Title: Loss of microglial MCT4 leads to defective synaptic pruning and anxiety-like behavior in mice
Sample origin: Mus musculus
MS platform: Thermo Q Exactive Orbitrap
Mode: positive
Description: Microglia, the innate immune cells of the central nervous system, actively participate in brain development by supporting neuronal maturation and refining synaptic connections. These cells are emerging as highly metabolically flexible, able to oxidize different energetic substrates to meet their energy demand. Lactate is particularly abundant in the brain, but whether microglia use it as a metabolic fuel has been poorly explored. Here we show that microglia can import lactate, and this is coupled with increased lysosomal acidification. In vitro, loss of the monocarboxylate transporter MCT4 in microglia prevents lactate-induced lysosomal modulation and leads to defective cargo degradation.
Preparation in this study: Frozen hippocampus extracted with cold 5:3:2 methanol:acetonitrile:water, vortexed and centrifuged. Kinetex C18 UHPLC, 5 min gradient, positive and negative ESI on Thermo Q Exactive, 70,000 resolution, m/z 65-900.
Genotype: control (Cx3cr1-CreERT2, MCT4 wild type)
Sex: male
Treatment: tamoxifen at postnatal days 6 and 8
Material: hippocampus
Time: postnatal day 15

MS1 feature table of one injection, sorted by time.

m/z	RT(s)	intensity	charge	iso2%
135.946	84	2.8e4	-	-
186.956	85	4.6e5	-	-
139.964	85	4.1e5	-	-
184.986	85	3.6e5	-	-
84.960	85	3.0e5	-	-
102.013	85	2.6e5	-	-
108.958	85	2.3e5	-	-
157.974	85	2.2e5	-	-
100.033	85	1.9e5	-	-
91.025	85	1.6e5	-	-
113.060	85	1.3e5	-	-
132.978	85	1.3e5	-	-
154.984	85	1.3e5	-	-
118.943	85	1.1e5	-	-
127.076	85	1.1e5	-	-
85.065	85	7.9e4	-	-
81.070	85	7.3e4	-	-
136.953	85	6.9e4	-	-
97.534	85	5.3e4	-	-
177.980	85	5.2e4	-	-
254.949	85	4.8e4	-	-
86.006	85	4.4e4	-	-
123.965	85	3.9e4	-	-
139.112	85	3.7e4	-	-
195.099	85	3.6e4	-	-
127.112	85	3.2e4	-	-
150.014	85	3.0e4	-	-
102.970	85	3.6e5	-	-
100.510	85	2.8e5	-	-
148.977	85	2.8e5	-	-
176.972	85	2.7e5	-	-
120.981	85	2.4e5	-	-
112.967	85	1.9e5	-	-
160.973	85	1.2e5	-	-
116.972	85	9.4e4	-	-
248.901	85	8.4e4	-	-
138.986	85	4.3e4	-	-
223.523	85	4.0e4	-	-
143.107	85	3.2e4	-	-
199.076	85	3.0e4	-	-
151.076	85	2.9e4	-	-
261.037	85	2.8e4	-	-
122.060	85	2.5e4	-	-
162.967	85	6.6e4	-	-
100.014	85	6.4e4	-	-
173.985	85	5.3e4	-	-
173.117	85	4.4e4	-	-
120.966	85	3.6e4	-	-
104.532	85	3.0e4	-	-
117.982	86	3.4e4	-	-
100.030	86	3.1e4	-	-
168.920	86	8.7e4	-	-
125.096	86	5.8e4	-	-
183.138	86	4.0e4	-	-
159.976	86	2.6e4	-	-
110.016	86	1.3e5	-	-
140.962	86	1.0e5	-	-
102.039	86	4.3e4	-	-
98.071	86	3.3e4	-	-
93.015	87	5.2e4	-	-
88.953	87	3.1e4	-	-
245.945	87	2.9e4	-	-
82.019	87	4.4e4	-	-
68.993	87	3.1e5	-	-
99.044	87	1.2e5	-	-
100.932	87	8.7e4	-	-
162.008	87	8.6e4	-	-
182.978	87	8.2e4	-	-
112.956	87	2.8e4	-	-
99.055	88	8.2e4	-	-
141.965	88	4.8e4	-	-
331.915	88	4.2e4	-	-
97.076	88	4.1e4	-	-
327.080	88	4.0e4	-	-
174.999	88	3.8e4	-	-
217.105	88	3.5e4	-	-
282.905	88	3.1e4	-	-
141.994	88	3.1e4	-	-
269.247	88	2.8e4	-	-
133.975	88	8.3e4	-	-
117.028	88	4.6e4	-	-
197.993	88	4.1e4	-	-
170.958	88	4.0e4	-	-
109.042	88	3.1e4	-	-
326.920	88	2.9e4	-	-
201.991	89	4.5e4	-	-
114.967	89	3.8e5	-	-
111.055	89	3.7e4	-	-
144.066	89	2.9e4	-	-
157.122	89	2.9e4	-	-
130.982	89	2.3e4	-	-
608.088	89	3.1e4	-	-
138.055	89	3.1e4	-	-
95.086	90	7.6e4	-	-
105.520	90	7.1e4	-	-
112.520	90	3.9e4	-	-
131.969	90	3.8e4	-	-
199.169	90	3.6e4	-	-
100.112	90	3.2e4	-	-
275.960	90	4.0e4	-	-
